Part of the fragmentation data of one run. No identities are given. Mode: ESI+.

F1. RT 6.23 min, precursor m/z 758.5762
strong (>30%): 680.498 739.574
medium (5-30%): 556.510 717.590 758.570
weak (<5%): 184.073

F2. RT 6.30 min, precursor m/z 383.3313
strong (>30%): 301.141 352.237 352.359 383.330
medium (5-30%): 121.097 161.096 175.113 203.106 203.117 221.120 277.176 294.184 294.224 352.203 352.388 365.316 366.255
weak (<5%): 133.098 159.121 189.108 191.178 197.079 197.139 210.126 229.162 277.242 335.179 335.283

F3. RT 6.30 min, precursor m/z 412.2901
strong (>30%): 301.141 352.358 383.333 412.293
medium (5-30%): 59.051 87.044 117.090 161.096 175.132 203.106 203.126 221.115 294.193 352.236 377.253 395.258 395.275
weak (<5%): 59.063 233.175 277.175 309.218 352.218 352.290 367.267 383.209 383.242 383.276 383.368

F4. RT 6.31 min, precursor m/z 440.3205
strong (>30%): 301.141 352.230 352.356 383.329 395.265 412.291
medium (5-30%): 59.049 87.046 115.075 175.130 203.127 221.122 233.171 294.189 352.315 366.258 383.234 383.266 405.287 440.320
weak (<5%): 57.037 170.079 203.147 261.162 271.179 277.165 294.203 335.241

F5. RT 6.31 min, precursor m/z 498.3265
strong (>30%): 301.139 352.360 383.328 395.273 412.283 440.286 498.321
medium (5-30%): 87.048 173.114 175.132 198.993 203.128 231.152 233.168 291.207 294.195 347.239 352.236 352.342 383.239 383.271 412.258 412.310 412.375 423.281 440.314 440.340 463.380

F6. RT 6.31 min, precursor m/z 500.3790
strong (>30%): 175.131 352.358 383.330 412.288 440.281 440.313 483.354 498.317 498.349 500.378
medium (5-30%): 165.091 203.128 211.106 233.174 261.174 301.142 327.297 352.203 352.242 383.279 395.262 395.280 412.314 423.277 463.377 483.443 498.371 498.433

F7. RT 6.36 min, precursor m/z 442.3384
strong (>30%): 149.023 391.285
medium (5-30%): 59.051 167.033 175.133 279.157 396.258 396.285 425.312 442.333
weak (<5%): 117.091 159.067 173.114 233.177 361.200 379.233 396.308 396.349

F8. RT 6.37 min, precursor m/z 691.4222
strong (>30%): 301.140 413.265 596.488
medium (5-30%): 149.023 207.101 225.110 291.159 309.170 391.283 396.260 425.306 442.331 453.310 470.328 561.453 579.464
weak (<5%): 88.110 175.135 179.105 211.102 279.154 291.214 309.217 411.956 533.454

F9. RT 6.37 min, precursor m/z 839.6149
strong (>30%): 301.140 413.266
medium (5-30%): 207.102 225.110 309.169 391.286 425.309 442.335 453.318 470.329 579.467 579.532 596.486 691.401 691.436 691.495 691.520 839.607
weak (<5%): 89.071 165.089 279.153 396.266 435.283 470.252 561.450 561.471 691.606

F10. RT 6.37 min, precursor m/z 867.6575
strong (>30%): 413.264 809.601
medium (5-30%): 59.062 301.138 579.539 596.483 691.421 691.514 839.629 867.658
weak (<5%): 309.166 391.281 425.305 442.334 561.449

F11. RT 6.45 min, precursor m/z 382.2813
strong (>30%): 301.139
medium (5-30%): 115.076 273.171 380.267 382.285
weak (<5%): 59.054 87.045 101.059 102.130 149.023 173.115 175.131 195.122 203.130 231.160 307.176 324.198 324.235 324.322 337.223 347.238

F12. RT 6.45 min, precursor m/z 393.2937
strong (>30%): 149.023 150.026 151.028 301.142
medium (5-30%): 167.033 168.036 273.166 324.325 337.220 380.281 382.249 382.284 393.291
weak (<5%): 57.071 71.088 169.041 173.113 203.128 280.159 289.200 305.222 307.213 324.207 365.250 365.274 380.231 380.259 382.403

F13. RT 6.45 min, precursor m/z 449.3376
strong (>30%): 59.063 413.267
medium (5-30%): 301.141 449.340
weak (<5%): 393.291

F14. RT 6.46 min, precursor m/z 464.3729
strong (>30%): 413.266 449.339
medium (5-30%): 74.097 301.141
weak (<5%): 382.248 382.279 393.305

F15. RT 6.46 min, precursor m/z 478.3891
strong (>30%): 88.113 413.266
medium (5-30%): 301.144 449.339 478.389

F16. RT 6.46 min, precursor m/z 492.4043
strong (>30%): 102.128 413.266 449.341 478.387
medium (5-30%): 301.142 393.289 475.298
weak (<5%): 149.025 365.206 382.240 382.290 449.288 464.368

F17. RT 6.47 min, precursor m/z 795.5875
strong (>30%): 579.536
medium (5-30%): 764.548 778.562 795.589

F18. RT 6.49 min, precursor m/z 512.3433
strong (>30%): 331.210
medium (5-30%): 149.023 314.147 327.199 512.342
weak (<5%): 101.058 133.085 150.027 206.085 217.145 245.134 313.268 330.998 331.140 331.162 495.372

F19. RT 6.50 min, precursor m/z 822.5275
strong (>30%): 579.535 822.522
medium (5-30%): 778.566
weak (<5%): 512.341 593.552

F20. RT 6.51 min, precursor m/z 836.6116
strong (>30%): 579.533 822.522
medium (5-30%): 778.556 822.631 836.617
weak (<5%): 593.546 822.671

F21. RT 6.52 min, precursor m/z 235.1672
strong (>30%): 235.167
medium (5-30%): 57.072 57.080 179.106 218.110
weak (<5%): 59.050 101.059 179.115

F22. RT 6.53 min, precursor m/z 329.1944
strong (>30%): 235.171 309.225 329.199
medium (5-30%): 98.982 149.024 175.132 176.988 179.111 193.145 205.088 285.173 313.140 317.114 317.183 317.199 326.181 326.253
weak (<5%): 59.062 139.113 147.114 229.107 274.977 292.984 313.160 313.176 313.334 326.272

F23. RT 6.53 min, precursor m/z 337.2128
strong (>30%): 59.062
medium (5-30%): 309.228 329.191
weak (<5%): 235.169 313.139 317.123 326.180 329.008 337.216

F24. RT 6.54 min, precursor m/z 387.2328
strong (>30%): 309.227 337.219 354.247 387.236
medium (5-30%): 59.064 175.131 219.054 285.164 313.157 317.121 317.195 327.075 329.146 329.184 329.198 337.138 354.341
weak (<5%): 149.025 203.127 213.112 233.166 279.091 317.153 326.266 354.167 354.209 354.294 354.364

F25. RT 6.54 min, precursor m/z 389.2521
strong (>30%): 337.218 354.247 387.228 389.253
medium (5-30%): 130.053 149.020 175.131 203.121 235.173 309.223 309.239 312.319 329.163 329.196 337.160 337.251 354.276 354.343 387.196 387.314
weak (<5%): 129.048 147.063 233.173 279.121 283.151 317.186 326.253 329.147

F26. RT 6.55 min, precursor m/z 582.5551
strong (>30%): 337.214 387.227 389.255 425.312 442.340 582.557
medium (5-30%): 59.061 175.129 233.173 236.237 287.147 303.154 309.235 327.302 329.193 337.235 354.208 354.266 354.366 387.249 387.323 407.250 442.298 453.842 506.498 524.334 524.391 524.451

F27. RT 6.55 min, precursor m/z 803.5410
strong (>30%): 184.072 413.266 734.550 734.587
medium (5-30%): 236.234 329.191 337.213 337.232 354.213 354.242 387.229 389.249 425.317 442.293 442.338 463.210 506.494 582.515 716.467 734.668
weak (<5%): 184.098 233.172 387.191 389.194 442.316 582.456 582.564 734.717

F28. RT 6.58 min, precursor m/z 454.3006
strong (>30%): 413.266 440.299 454.301
medium (5-30%): 101.060 203.127 396.259
weak (<5%): 87.043 149.022 173.118 175.131 198.989 217.141 231.160 233.171 301.134 301.152 307.203 321.237 347.237 351.235 379.235 396.220 396.287 396.312 396.396 405.289 423.255 440.372

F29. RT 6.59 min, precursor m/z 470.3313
strong (>30%): 413.269 440.287 454.301 470.330
medium (5-30%): 59.051 175.132 203.127 301.141 396.259 453.301
weak (<5%): 87.044 189.016 217.142 233.175 261.160 351.233 379.234 395.262 395.285 405.285 423.267 425.306 437.263 440.386 453.233 453.330 453.397 454.459

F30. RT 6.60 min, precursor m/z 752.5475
strong (>30%): 413.268 470.332 483.354 500.379
medium (5-30%): 175.130 233.175 396.260 440.303 453.305 453.402 454.252 454.304 470.399 579.539 579.557
weak (<5%): 59.060 251.181 291.209 301.135 411.969 425.318 440.275 453.337 500.258 500.314 500.433 579.510 580.556

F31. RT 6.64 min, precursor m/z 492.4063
strong (>30%): 102.128 366.262 475.301 492.404
medium (5-30%): 149.023 251.048 279.093 307.111 363.173 366.215 366.371 419.238
weak (<5%): 60.083 284.296 349.226 366.140 391.279 429.114 475.184 475.375 490.813

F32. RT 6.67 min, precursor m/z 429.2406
strong (>30%): 371.205 429.239
medium (5-30%): 147.063 371.161 371.320
weak (<5%): 59.061 178.962 184.968 204.139 241.181 259.186 268.979 285.004 354.240 354.325 354.354 354.379 355.054 371.034 371.097 371.140 371.173 371.239 371.255 371.285 371.372 411.221 412.287

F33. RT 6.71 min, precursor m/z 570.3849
strong (>30%): 478.390
medium (5-30%): 468.313 485.312 485.354 485.428 570.385
weak (<5%): 380.269 468.342 478.233 478.325 485.269 485.485

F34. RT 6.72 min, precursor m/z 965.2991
strong (>30%): 924.271 965.299
medium (5-30%): 59.062 355.069 359.028 371.099 429.088 445.121 579.535 889.232
weak (<5%): 299.060 503.107 519.138

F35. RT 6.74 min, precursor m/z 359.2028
strong (>30%): 149.021 337.224 338.342 354.247 359.201
medium (5-30%): 175.130 203.130 255.150 309.216 309.235 319.218 321.192 338.214 338.233 342.103 342.305 354.201 354.284 354.360
weak (<5%): 59.063 205.081 293.200 301.144 313.200 321.313 337.101 337.184 354.379

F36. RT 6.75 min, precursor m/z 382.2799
strong (>30%): 337.220 354.255 359.206 382.280
medium (5-30%): 57.040 59.052 87.045 97.066 101.062 115.075 149.024 173.116 175.131 203.126 231.153 313.193 321.311 337.136 338.223 338.345 342.091 347.238 359.372 365.218
weak (<5%): 102.130 255.156 301.144 365.255

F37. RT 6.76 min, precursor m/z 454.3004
strong (>30%): 413.268
medium (5-30%): 301.142 409.279 426.304 440.298
weak (<5%): 101.060 231.159 359.207 367.274 382.245 382.288 426.261 426.323

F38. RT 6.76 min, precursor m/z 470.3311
strong (>30%): 413.266
medium (5-30%): 409.278 440.291 440.326 454.307 470.332
weak (<5%): 59.052 159.100 217.142 301.138 359.206 367.263 426.234 426.300 426.345 453.237 453.301 454.257

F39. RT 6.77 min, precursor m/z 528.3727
strong (>30%): 413.267 500.386
medium (5-30%): 175.134 233.177 409.276 440.295 453.314 454.298 470.308 470.341 483.331 483.360 500.300 528.374
weak (<5%): 87.043 193.146 203.124 251.188 291.211 367.261 425.308 426.284 426.314 440.272 440.331 454.326 511.340 511.366

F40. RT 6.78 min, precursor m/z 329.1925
strong (>30%): 327.083 327.178 329.195
medium (5-30%): 59.066 152.063 153.072 174.991 229.094 250.991 251.009 310.229 312.143 327.017 327.239
weak (<5%): 98.986 123.079 155.081 170.068 176.131 176.988 233.037 327.201

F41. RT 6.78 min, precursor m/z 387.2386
strong (>30%): 327.075 329.191
medium (5-30%): 59.062 152.063 173.136 174.992 229.108 233.046 250.992 252.996 287.151 327.173 327.190 327.241 328.996 329.151
weak (<5%): 88.115 123.089 168.126 251.047 310.239 327.109 327.143 329.010 329.261

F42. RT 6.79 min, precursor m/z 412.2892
strong (>30%): 329.197 387.236 395.265 410.277 412.290
medium (5-30%): 59.052 87.044 117.091 132.136 149.027 175.133 203.126 233.175 261.168 327.077 327.169 329.148 367.275 387.203 410.239 410.319 410.393 410.425
weak (<5%): 150.027 231.158 370.129 387.336 410.365

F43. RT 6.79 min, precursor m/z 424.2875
strong (>30%): 395.264 410.275 412.290 424.290
medium (5-30%): 101.062 133.081 175.131 203.131 217.136 233.175 239.149 327.083 329.190 367.274 387.230 407.306 407.337 410.228 410.309 412.247 412.391
weak (<5%): 88.112 329.146 377.216 387.193 387.253 393.211 410.399

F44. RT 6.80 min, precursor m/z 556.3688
strong (>30%): 395.263 410.275 412.292 424.295 424.361 556.373
medium (5-30%): 87.044 133.083 175.130 177.115 203.127 239.144 239.157 329.193 367.270 371.225 387.191 387.215 387.232 395.250 407.291 410.294 410.317 410.334 412.394 424.245 424.268 521.387

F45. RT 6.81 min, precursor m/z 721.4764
strong (>30%): 699.493 721.473
medium (5-30%): 556.411 579.533 601.517
weak (<5%): 424.294

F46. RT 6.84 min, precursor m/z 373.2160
strong (>30%): 331.209 373.218
medium (5-30%): 314.149
weak (<5%): 149.022 150.026 330.992 331.161

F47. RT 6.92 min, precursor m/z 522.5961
strong (>30%): 366.263 522.596
medium (5-30%): 132.137 279.092
weak (<5%): 187.098 315.177 366.124 366.208 366.364 520.941

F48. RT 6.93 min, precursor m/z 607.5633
strong (>30%): 522.599 607.569
medium (5-30%): 366.262 522.471
weak (<5%): 132.138 279.095

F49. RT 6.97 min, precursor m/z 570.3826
strong (>30%): 380.272 475.299 492.404 570.387
medium (5-30%): 101.062 251.049 307.107 363.171 419.234 492.167 492.250 492.282 492.330 492.473 552.516
weak (<5%): 149.023 279.159 282.276 363.195 363.234 380.310 382.399 391.288 457.272 492.231 493.385 535.455 553.439

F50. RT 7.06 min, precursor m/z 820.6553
strong (>30%): 762.601 784.584
medium (5-30%): 184.072 601.518 725.510 820.655
weak (<5%): 579.533

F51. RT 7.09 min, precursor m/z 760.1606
strong (>30%): 264.268 534.527 552.535 639.639
medium (5-30%): 282.280 516.511 653.656
weak (<5%): 252.268

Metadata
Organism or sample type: Mus musculus
Sample: run type: standard; material: lipid standards; method: QTOF positive mode
Project: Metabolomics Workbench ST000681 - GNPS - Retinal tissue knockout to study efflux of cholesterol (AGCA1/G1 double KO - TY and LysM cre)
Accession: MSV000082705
